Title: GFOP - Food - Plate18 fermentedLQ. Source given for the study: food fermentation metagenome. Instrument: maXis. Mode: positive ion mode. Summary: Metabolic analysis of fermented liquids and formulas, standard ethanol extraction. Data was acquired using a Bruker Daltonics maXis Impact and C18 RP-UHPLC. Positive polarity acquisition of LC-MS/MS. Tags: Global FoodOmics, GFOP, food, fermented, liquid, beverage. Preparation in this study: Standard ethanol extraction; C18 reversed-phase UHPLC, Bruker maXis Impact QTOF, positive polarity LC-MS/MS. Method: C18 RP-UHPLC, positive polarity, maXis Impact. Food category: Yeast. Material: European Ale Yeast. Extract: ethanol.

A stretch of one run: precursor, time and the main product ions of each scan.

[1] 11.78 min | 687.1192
380.237 <1>;
389.242 <1>;
409.256 <1>;
438.278 <2>;
438.779 <1>;
447.282 <1>;
467.298 <1>;
467.800 <1>;
496.318 <1>;
496.819 <1>;
505.322 <1>;
525.338 <1>;
525.841 <1>;
554.359 <1>;
563.363 <1>;
621.404 <1>;
667.437 <1>;
667.772 <1>;
668.105 <1>;
679.445 <1>;
685.419 <2>;
687.119 <100>

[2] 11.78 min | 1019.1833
117.088 <1>;
157.118 <1>;
175.129 <1>;
186.120 <1>;
447.283 <1>;
505.323 <1>;
563.364 <1>;
621.404 <1>;
679.444 <2>;
737.483 <2>;
795.524 <2>;
796.529 <1>;
853.565 <1>;
854.569 <1>;
911.605 <1>;
969.646 <1>;
989.662 <1>;
990.162 <1>;
1016.204 <1>;
1016.705 <2>;
1017.207 <1>;
1019.183 <100>

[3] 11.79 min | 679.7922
117.088 <36>;
175.129 <28>;
351.216 <37>;
371.231 <25>;
380.237 <67>;
380.739 <28>;
389.242 <55>;
409.257 <93>;
409.758 <42>;
438.277 <100>;
438.778 <44>;
447.282 <67>;
467.297 <96>;
467.798 <49>;
496.318 <75>;
496.819 <39>;
505.323 <46>;
525.338 <56>;
525.839 <28>;
554.358 <38>;
563.364 <30>;
621.403 <32>

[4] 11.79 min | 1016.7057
99.079 <37>;
117.088 <54>;
157.118 <43>;
175.128 <50>;
186.120 <48>;
233.169 <34>;
389.242 <38>;
447.282 <43>;
505.323 <48>;
563.363 <69>;
621.403 <76>;
679.443 <95>;
680.448 <32>;
737.484 <100>;
738.488 <41>;
795.524 <96>;
796.530 <39>;
853.565 <82>;
854.568 <35>;
911.604 <61>;
969.646 <41>;
1016.705 <97>

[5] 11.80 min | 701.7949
117.088 <2>;
132.098 <1>;
380.237 <2>;
389.241 <3>;
409.259 <3>;
409.758 <2>;
438.275 <2>;
447.282 <4>;
467.298 <2>;
467.802 <2>;
496.318 <2>;
505.322 <3>;
525.341 <1>;
563.362 <2>;
621.409 <3>;
622.409 <1>;
679.447 <5>;
686.783 <24>;
687.120 <20>;
687.454 <10>;
687.786 <4>;
701.794 <100>

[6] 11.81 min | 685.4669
117.089 <45>;
351.217 <33>;
380.236 <57>;
389.241 <69>;
409.257 <82>;
409.757 <37>;
438.277 <91>;
438.779 <43>;
447.282 <85>;
467.297 <89>;
467.799 <48>;
496.316 <80>;
496.819 <43>;
505.322 <69>;
525.339 <61>;
525.840 <33>;
554.358 <45>;
563.363 <70>;
621.403 <79>;
667.774 <30>;
679.443 <100>;
680.446 <38>

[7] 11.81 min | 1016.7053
117.088 <52>;
157.118 <38>;
175.128 <45>;
186.120 <45>;
233.169 <32>;
389.243 <31>;
447.283 <41>;
505.322 <53>;
563.363 <59>;
621.403 <74>;
679.444 <92>;
680.447 <30>;
737.485 <100>;
738.487 <40>;
795.525 <90>;
796.528 <36>;
853.565 <71>;
854.567 <37>;
911.605 <60>;
912.609 <32>;
969.645 <42>;
1016.705 <98>

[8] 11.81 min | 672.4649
87.043 <24>;
99.079 <21>;
108.084 <100>;
115.072 <35>;
117.088 <68>;
137.104 <50>;
157.118 <40>;
166.125 <42>;
175.129 <66>;
186.119 <26>;
195.144 <22>;
233.169 <56>;
331.203 <17>;
371.230 <19>;
389.242 <41>;
429.275 <23>;
447.283 <56>;
505.321 <63>;
563.362 <51>;
621.401 <36>;
668.771 <22>;
669.109 <19>

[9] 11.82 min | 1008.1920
99.079 <37>;
115.073 <33>;
117.088 <100>;
157.101 <43>;
157.118 <56>;
175.129 <85>;
186.119 <57>;
233.169 <48>;
389.242 <58>;
447.283 <71>;
505.323 <70>;
563.362 <77>;
621.404 <78>;
679.443 <98>;
737.484 <91>;
738.489 <38>;
795.524 <87>;
796.527 <38>;
853.564 <71>;
854.567 <34>;
911.605 <51>;
969.645 <35>

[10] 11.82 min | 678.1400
117.088 <31>;
175.129 <25>;
186.120 <26>;
351.216 <36>;
371.230 <26>;
380.237 <67>;
380.739 <31>;
389.242 <51>;
409.257 <92>;
409.759 <38>;
438.277 <100>;
438.779 <52>;
447.282 <63>;
467.298 <85>;
467.799 <45>;
496.318 <69>;
496.819 <35>;
505.322 <39>;
525.337 <50>;
525.839 <26>;
554.358 <36>;
563.363 <25>

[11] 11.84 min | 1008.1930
99.079 <39>;
115.073 <34>;
117.088 <95>;
157.101 <42>;
157.118 <57>;
175.129 <88>;
186.120 <62>;
215.141 <34>;
233.169 <52>;
389.242 <61>;
447.282 <76>;
505.323 <71>;
563.364 <75>;
621.404 <86>;
679.444 <100>;
737.484 <95>;
738.488 <39>;
795.524 <86>;
796.530 <38>;
853.566 <72>;
911.604 <55>;
969.644 <38>

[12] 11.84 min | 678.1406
117.088 <29>;
175.128 <24>;
351.216 <34>;
371.233 <26>;
380.237 <66>;
380.738 <23>;
389.242 <51>;
409.258 <91>;
409.760 <41>;
438.277 <100>;
438.780 <44>;
447.283 <59>;
467.298 <93>;
467.800 <43>;
496.318 <68>;
496.820 <36>;
505.323 <40>;
525.338 <52>;
525.841 <28>;
554.359 <34>;
563.362 <24>;
621.404 <23>

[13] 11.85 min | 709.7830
686.784 <77>;
687.119 <100>;
687.454 <72>;
687.787 <32>;
688.121 <12>;
688.457 <4>

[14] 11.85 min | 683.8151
117.089 <36>;
313.191 <36>;
380.236 <64>;
380.739 <31>;
389.241 <66>;
409.256 <92>;
409.759 <54>;
438.277 <97>;
438.778 <56>;
447.283 <89>;
467.297 <100>;
467.798 <65>;
496.318 <80>;
496.819 <55>;
505.322 <68>;
525.338 <67>;
525.839 <39>;
554.358 <41>;
563.363 <59>;
621.404 <67>;
679.443 <85>;
680.448 <34>

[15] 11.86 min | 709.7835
686.785 <76>;
687.119 <100>;
687.454 <71>;
687.787 <33>;
688.121 <11>;
688.455 <4>

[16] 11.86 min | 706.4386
686.784 <97>;
687.119 <100>;
687.454 <63>;
687.789 <29>;
688.124 <11>;
688.459 <3>

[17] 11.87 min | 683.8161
351.217 <34>;
380.237 <60>;
380.739 <33>;
389.242 <62>;
409.258 <91>;
409.759 <43>;
438.278 <89>;
438.779 <55>;
447.282 <82>;
467.298 <100>;
467.798 <66>;
496.318 <86>;
496.820 <56>;
505.323 <61>;
525.339 <58>;
525.839 <41>;
554.357 <39>;
554.860 <33>;
563.363 <52>;
621.403 <65>;
679.444 <79>;
680.450 <32>

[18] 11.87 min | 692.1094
117.087 <7>;
174.067 <7>;
175.131 <5>;
203.085 <6>;
247.041 <5>;
249.056 <7>;
307.098 <5>;
365.141 <7>;
389.242 <9>;
505.323 <12>;
563.367 <12>;
621.405 <13>;
622.406 <7>;
679.444 <16>;
680.447 <5>;
687.449 <11>;
687.788 <14>;
688.121 <26>;
688.457 <100>;
688.793 <52>;
689.124 <17>;
692.111 <28>

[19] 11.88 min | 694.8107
117.090 <12>;
175.130 <16>;
211.020 <11>;
249.041 <10>;
389.244 <19>;
438.278 <10>;
447.281 <24>;
467.299 <22>;
496.314 <9>;
505.321 <25>;
563.367 <18>;
564.371 <14>;
621.406 <27>;
622.392 <11>;
679.445 <34>;
680.454 <14>;
691.445 <12>;
691.776 <15>;
692.114 <70>;
692.446 <100>;
692.776 <75>;
693.110 <55>

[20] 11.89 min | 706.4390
686.785 <100>;
687.120 <100>;
687.454 <64>;
687.788 <26>;
688.124 <9>;
688.461 <2>

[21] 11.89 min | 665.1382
87.044 <19>;
99.076 <30>;
108.083 <27>;
115.074 <52>;
117.089 <100>;
137.103 <22>;
157.119 <29>;
175.128 <71>;
176.135 <11>;
233.160 <14>;
291.214 <15>;
389.244 <11>;
495.253 <11>

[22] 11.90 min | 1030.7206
117.089 <10>;
175.128 <9>;
186.119 <6>;
215.142 <6>;
233.170 <8>;
389.244 <5>;
447.281 <8>;
505.325 <9>;
563.361 <8>;
621.400 <10>;
679.445 <12>;
737.488 <11>;
795.523 <10>;
853.566 <10>;
911.607 <6>;
1026.670 <49>;
1027.171 <100>;
1027.672 <79>;
1028.173 <36>;
1028.673 <17>;
1029.174 <7>;
1030.719 <18>

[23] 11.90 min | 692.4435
174.069 <30>;
203.087 <20>;
209.023 <13>;
249.056 <26>;
307.096 <22>;
331.204 <14>;
365.136 <16>;
389.240 <15>;
423.183 <21>;
447.285 <24>;
505.325 <43>;
506.328 <15>;
563.365 <44>;
597.306 <13>;
621.404 <31>;
655.342 <17>;
679.441 <40>;
680.443 <17>;
688.458 <37>;
688.788 <100>;
689.132 <31>;
692.445 <86>

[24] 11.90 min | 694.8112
115.074 <12>;
117.089 <13>;
174.069 <11>;
175.130 <18>;
247.041 <14>;
331.200 <12>;
389.242 <25>;
409.255 <13>;
438.279 <16>;
447.280 <21>;
505.326 <40>;
506.332 <13>;
525.341 <12>;
563.359 <26>;
621.399 <22>;
622.414 <13>;
679.442 <42>;
680.444 <12>;
692.112 <92>;
692.444 <100>;
692.778 <75>;
693.113 <27>

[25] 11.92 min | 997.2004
87.043 <15>;
99.078 <21>;
101.095 <13>;
108.084 <59>;
115.073 <43>;
117.088 <100>;
118.090 <8>;
137.104 <34>;
157.119 <33>;
159.133 <7>;
166.124 <20>;
175.128 <88>;
195.145 <17>;
233.170 <59>;
234.170 <7>;
251.178 <7>;
291.208 <18>;
309.219 <7>;
349.249 <10>;
367.262 <10>;
425.297 <7>;
686.779 <7>

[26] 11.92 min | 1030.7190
99.078 <5>;
117.088 <10>;
157.118 <6>;
175.128 <11>;
233.167 <6>;
447.284 <6>;
505.323 <8>;
563.361 <7>;
621.403 <10>;
679.443 <10>;
737.481 <12>;
795.526 <11>;
796.530 <5>;
853.561 <8>;
911.608 <5>;
1026.669 <51>;
1027.171 <100>;
1027.671 <73>;
1028.171 <39>;
1028.676 <19>;
1029.174 <5>;
1030.722 <20>

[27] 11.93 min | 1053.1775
101.069 <4>;
117.088 <2>;
175.128 <3>;
737.486 <2>;
1018.680 <81>;
1019.184 <100>;
1019.685 <69>;
1020.186 <35>;
1020.689 <14>;
1021.193 <5>;
1049.202 <3>;
1049.707 <2>

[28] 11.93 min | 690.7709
686.785 <8>;
687.120 <97>;
687.454 <100>;
687.788 <64>;
688.123 <23>;
688.458 <8>;
688.791 <2>

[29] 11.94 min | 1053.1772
101.069 <5>;
117.088 <2>;
175.129 <2>;
795.524 <3>;
1018.681 <87>;
1019.184 <100>;
1019.685 <67>;
1020.187 <34>;
1020.689 <18>;
1021.195 <5>;
1049.202 <6>;
1049.693 <3>

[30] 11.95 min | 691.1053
686.783 <3>;
687.119 <14>;
687.454 <100>;
687.788 <85>;
688.122 <46>;
688.457 <13>;
688.791 <4>

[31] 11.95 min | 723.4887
86.095 <4>;
132.098 <15>;
380.238 <2>;
389.241 <4>;
438.273 <2>;
447.284 <2>;
686.784 <19>;
687.120 <24>;
687.454 <18>;
687.788 <7>;
688.115 <3>;
706.127 <3>;
720.806 <87>;
721.005 <2>;
721.141 <100>;
721.475 <65>;
721.810 <34>

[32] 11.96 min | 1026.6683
99.078 <4>;
117.089 <7>;
157.120 <6>;
175.129 <8>;
186.119 <4>;
233.169 <5>;
261.128 <2>;
447.283 <6>;
505.324 <4>;
563.365 <6>;
621.404 <5>;
679.443 <6>;
680.444 <3>;
737.486 <9>;
738.491 <3>;
795.523 <5>;
853.566 <6>;
854.565 <3>;
911.608 <3>;
969.646 <3>;
1022.692 <2>;
1026.669 <100>

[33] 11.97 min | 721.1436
86.095 <4>;
118.084 <4>;
132.100 <13>;
313.189 <2>;
380.236 <3>;
389.244 <3>;
409.257 <5>;
438.277 <4>;
447.280 <6>;
467.298 <4>;
467.801 <3>;
496.319 <3>;
505.326 <3>;
525.342 <3>;
563.367 <3>;
621.403 <2>;
679.439 <4>;
686.784 <12>;
687.118 <13>;
687.458 <4>;
706.136 <2>;
721.142 <100>

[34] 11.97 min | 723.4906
86.095 <3>;
132.099 <8>;
447.283 <3>;
563.363 <2>;
621.406 <2>;
686.784 <15>;
687.120 <19>;
687.455 <9>;
687.789 <3>;
706.133 <3>;
706.467 <3>;
720.808 <81>;
721.141 <100>;
721.476 <67>;
721.810 <32>

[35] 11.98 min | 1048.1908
117.088 <2>;
175.128 <2>;
563.364 <4>;
621.408 <3>;
679.446 <3>;
737.483 <4>;
795.525 <3>;
853.569 <3>;
1018.683 <94>;
1019.185 <100>;
1019.686 <54>;
1020.187 <21>;
1020.690 <6>;
1021.187 <2>;
1046.685 <2>;
1048.203 <100>

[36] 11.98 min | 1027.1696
99.079 <5>;
115.074 <4>;
117.089 <9>;
157.119 <8>;
175.129 <9>;
186.120 <3>;
233.170 <3>;
319.166 <3>;
389.244 <4>;
447.283 <4>;
505.322 <4>;
563.361 <5>;
621.405 <6>;
679.444 <8>;
687.126 <3>;
737.484 <7>;
738.490 <3>;
795.521 <8>;
796.531 <3>;
853.565 <7>;
911.605 <4>;
1027.172 <100>

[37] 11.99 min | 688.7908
686.786 <87>;
687.120 <100>

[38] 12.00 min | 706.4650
117.089 <1>;
380.234 <2>;
389.244 <2>;
409.258 <2>;
438.278 <2>;
447.286 <2>;
467.301 <2>;
467.799 <1>;
496.316 <2>;
496.820 <2>;
505.323 <2>;
525.341 <2>;
563.363 <2>;
621.406 <2>;
679.446 <2>;
686.786 <58>;
687.121 <59>;
687.456 <37>;
687.790 <16>;
688.126 <6>;
688.460 <2>;
706.468 <100>

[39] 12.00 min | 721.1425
86.095 <2>;
118.084 <2>;
132.098 <6>;
186.119 <2>;
380.238 <2>;
389.242 <3>;
409.255 <2>;
438.278 <3>;
447.281 <3>;
467.298 <3>;
467.799 <2>;
496.319 <2>;
505.327 <3>;
563.365 <2>;
621.402 <3>;
679.446 <3>;
686.783 <7>;
687.121 <5>;
687.453 <2>;
706.132 <2>;
706.468 <3>;
721.142 <100>

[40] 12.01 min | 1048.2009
117.089 <2>;
175.130 <1>;
186.120 <1>;
505.323 <2>;
563.363 <2>;
621.405 <2>;
679.448 <2>;
737.487 <3>;
795.526 <3>;
853.569 <2>;
854.573 <1>;
911.603 <2>;
969.651 <1>;
1018.684 <36>;
1019.185 <38>;
1019.687 <22>;
1020.189 <8>;
1020.692 <2>;
1045.230 <2>;
1045.729 <1>;
1046.691 <2>;
1048.205 <100>

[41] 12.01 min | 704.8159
117.089 <4>;
380.238 <6>;
389.243 <7>;
409.258 <8>;
438.279 <9>;
438.780 <5>;
447.284 <7>;
467.299 <8>;
467.801 <5>;
496.321 <6>;
496.820 <4>;
505.324 <7>;
525.340 <5>;
525.839 <4>;
563.365 <5>;
621.403 <8>;
679.446 <7>;
686.786 <98>;
687.121 <100>;
687.455 <59>;
687.788 <24>;
688.123 <6>

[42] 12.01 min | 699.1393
117.089 <43>;
351.217 <27>;
380.237 <50>;
389.242 <51>;
409.258 <100>;
409.758 <31>;
438.278 <93>;
438.781 <33>;
447.284 <59>;
467.299 <80>;
496.319 <60>;
496.821 <34>;
505.326 <42>;
525.339 <55>;
525.841 <27>;
554.358 <38>;
563.365 <33>;
621.404 <34>;
679.446 <33>;
696.120 <37>;
696.451 <42>;
696.785 <44>

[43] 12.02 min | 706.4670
380.237 <1>;
389.242 <2>;
409.259 <2>;
438.278 <2>;
438.779 <1>;
447.283 <2>;
467.298 <2>;
467.799 <1>;
496.320 <2>;
496.822 <1>;
505.325 <1>;
525.337 <1>;
554.359 <1>;
563.365 <1>;
621.406 <1>;
679.445 <2>;
686.786 <17>;
687.121 <16>;
687.456 <10>;
687.789 <5>;
688.124 <2>;
706.468 <100>

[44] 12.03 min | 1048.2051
117.088 <1>;
175.130 <1>;
186.120 <1>;
447.283 <1>;
505.325 <1>;
563.364 <2>;
621.406 <2>;
679.446 <2>;
737.487 <2>;
795.527 <2>;
796.532 <1>;
853.568 <2>;
911.606 <1>;
969.649 <1>;
1018.684 <13>;
1019.187 <14>;
1019.687 <8>;
1020.187 <3>;
1045.228 <1>;
1045.728 <2>;
1046.229 <1>;
1048.206 <100>

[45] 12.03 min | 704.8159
380.237 <13>;
389.242 <13>;
409.258 <18>;
438.278 <21>;
438.780 <11>;
447.283 <17>;
467.298 <23>;
467.802 <9>;
496.319 <17>;
496.824 <9>;
505.324 <14>;
525.339 <13>;
525.841 <9>;
554.358 <10>;
563.365 <12>;
621.406 <15>;
679.447 <17>;
680.450 <9>;
686.787 <93>;
687.121 <100>;
687.456 <54>;
687.792 <19>

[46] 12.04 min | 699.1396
117.089 <34>;
351.217 <33>;
380.238 <61>;
380.739 <30>;
389.244 <50>;
409.258 <87>;
409.758 <36>;
438.278 <100>;
438.781 <47>;
447.285 <68>;
467.299 <92>;
467.801 <48>;
496.320 <74>;
496.820 <43>;
505.323 <48>;
525.339 <56>;
525.843 <30>;
554.361 <45>;
563.365 <34>;
621.405 <32>;
679.445 <34>;
696.451 <35>

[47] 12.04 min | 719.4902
117.088 <46>;
118.085 <33>;
132.100 <65>;
175.130 <33>;
233.170 <32>;
380.239 <58>;
389.243 <78>;
409.260 <100>;
438.278 <81>;
447.283 <94>;
467.297 <67>;
467.801 <35>;
496.318 <75>;
505.324 <57>;
525.341 <75>;
563.361 <69>;
621.406 <83>;
622.405 <33>;
679.445 <93>;
680.451 <33>;
686.794 <35>;
687.454 <55>

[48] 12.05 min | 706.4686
380.239 <1>;
389.243 <1>;
409.259 <1>;
409.762 <1>;
438.280 <2>;
438.781 <1>;
447.285 <1>;
467.300 <2>;
467.800 <1>;
496.319 <1>;
496.821 <1>;
505.324 <1>;
525.340 <1>;
554.361 <1>;
563.365 <1>;
621.406 <1>;
679.446 <1>;
686.787 <5>;
687.121 <5>;
687.457 <3>;
687.792 <1>;
706.469 <100>

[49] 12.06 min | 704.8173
380.238 <33>;
389.242 <31>;
409.259 <46>;
409.760 <22>;
438.279 <52>;
438.782 <21>;
447.284 <40>;
467.299 <55>;
467.801 <28>;
496.320 <42>;
496.821 <24>;
505.324 <35>;
525.340 <33>;
525.842 <22>;
554.361 <24>;
563.365 <34>;
621.405 <38>;
679.446 <48>;
686.788 <90>;
687.122 <100>;
687.455 <48>;
687.790 <20>

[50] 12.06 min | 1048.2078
117.089 <1>;
175.129 <1>;
447.283 <1>;
505.328 <1>;
563.367 <1>;
621.406 <1>;
679.445 <2>;
737.489 <2>;
738.490 <1>;
795.528 <2>;
796.529 <1>;
853.568 <2>;
911.609 <1>;
969.650 <1>;
1018.685 <4>;
1019.188 <4>;
1019.689 <2>;
1020.188 <1>;
1045.227 <1>;
1045.730 <2>;
1046.232 <1>;
1048.208 <100>

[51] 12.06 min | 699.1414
117.089 <34>;
175.129 <30>;
351.218 <37>;
380.238 <67>;
380.739 <30>;
389.244 <54>;
409.259 <92>;
409.761 <37>;
438.279 <100>;
438.781 <45>;
447.283 <63>;
467.300 <98>;
467.803 <48>;
496.320 <78>;
496.821 <39>;
505.324 <51>;
525.340 <58>;
525.843 <30>;
554.362 <40>;
563.366 <29>;
621.407 <32>;
679.446 <36>

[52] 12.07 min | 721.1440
117.089 <2>;
132.100 <2>;
186.119 <2>;
380.238 <2>;
389.243 <1>;
409.261 <2>;
438.276 <2>;
438.783 <1>;
447.283 <2>;
467.299 <2>;
496.318 <2>;
505.325 <2>;
563.370 <2>;
621.406 <2>;
679.449 <3>;
686.788 <1>;
687.124 <2>;
706.135 <10>;
706.468 <10>;
706.804 <4>;
707.136 <1>;
721.144 <100>

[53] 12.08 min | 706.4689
380.239 <1>;
389.244 <1>;
409.259 <1>;
409.760 <1>;
438.279 <1>;
438.780 <1>;
447.285 <1>;
467.299 <1>;
467.801 <1>;
496.320 <1>;
496.822 <1>;
505.325 <1>;
525.341 <1>;
554.360 <1>;
563.367 <1>;
583.381 <1>;
621.407 <1>;
679.447 <1>;
686.788 <2>;
687.122 <2>;
687.456 <1>;
706.469 <100>

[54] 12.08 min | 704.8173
117.089 <38>;
380.237 <57>;
389.243 <55>;
409.259 <80>;
409.761 <43>;
438.280 <98>;
438.781 <45>;
447.283 <80>;
467.299 <100>;
467.801 <48>;
496.321 <86>;
496.822 <46>;
505.325 <71>;
525.340 <69>;
525.841 <37>;
554.360 <52>;
563.366 <61>;
621.407 <66>;
679.447 <96>;
686.787 <68>;
687.122 <67>;
687.457 <45>

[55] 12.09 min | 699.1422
117.089 <31>;
351.218 <33>;
371.233 <23>;
380.239 <60>;
389.244 <46>;
409.259 <82>;
409.761 <38>;
438.279 <100>;
438.781 <42>;
447.285 <57>;
467.300 <91>;
467.801 <46>;
496.320 <77>;
496.822 <35>;
505.324 <43>;
525.341 <58>;
525.842 <31>;
554.361 <38>;
563.365 <29>;
583.382 <26>;
621.407 <31>;
679.447 <29>

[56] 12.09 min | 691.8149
99.079 <16>;
108.084 <49>;
115.074 <27>;
117.089 <41>;
137.104 <34>;
157.120 <37>;
166.125 <26>;
175.130 <43>;
186.120 <14>;
233.170 <28>;
389.243 <29>;
447.286 <32>;
487.321 <13>;
505.326 <38>;
563.367 <38>;
621.403 <35>;
679.449 <31>;
680.452 <14>;
687.788 <22>;
688.125 <100>;
688.458 <71>;
688.792 <26>

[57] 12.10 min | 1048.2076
99.079 <1>;
117.089 <1>;
175.129 <1>;
186.121 <1>;
447.285 <1>;
505.325 <1>;
563.366 <1>;
621.406 <1>;
679.448 <2>;
737.487 <2>;
738.490 <1>;
795.528 <2>;
796.532 <1>;
853.569 <1>;
854.572 <1>;
911.607 <1>;
912.610 <1>;
969.651 <1>;
1045.228 <1>;
1045.728 <2>;
1046.230 <1>;
1048.208 <100>

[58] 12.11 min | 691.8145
87.043 <27>;
99.078 <38>;
108.084 <100>;
115.074 <39>;
117.089 <80>;
137.104 <54>;
157.120 <46>;
166.124 <48>;
175.129 <69>;
186.121 <27>;
195.145 <26>;
233.170 <50>;
313.192 <24>;
331.203 <27>;
389.245 <47>;
447.284 <69>;
505.324 <69>;
563.365 <56>;
621.406 <58>;
679.446 <48>;
688.123 <57>;
688.458 <44>

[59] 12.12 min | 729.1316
686.783 <3>;
687.122 <4>;
706.134 <80>;
706.468 <100>;
706.803 <72>;
707.138 <37>;
707.472 <13>;
707.806 <4>

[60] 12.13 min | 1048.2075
99.079 <1>;
117.089 <1>;
157.118 <1>;
175.129 <1>;
186.121 <1>;
447.285 <1>;
505.324 <1>;
563.367 <1>;
621.406 <1>;
679.448 <1>;
737.488 <2>;
738.492 <1>;
795.529 <2>;
796.531 <1>;
853.567 <1>;
854.572 <1>;
911.609 <1>;
969.651 <1>;
1045.228 <1>;
1045.731 <2>;
1046.231 <1>;
1048.208 <100>
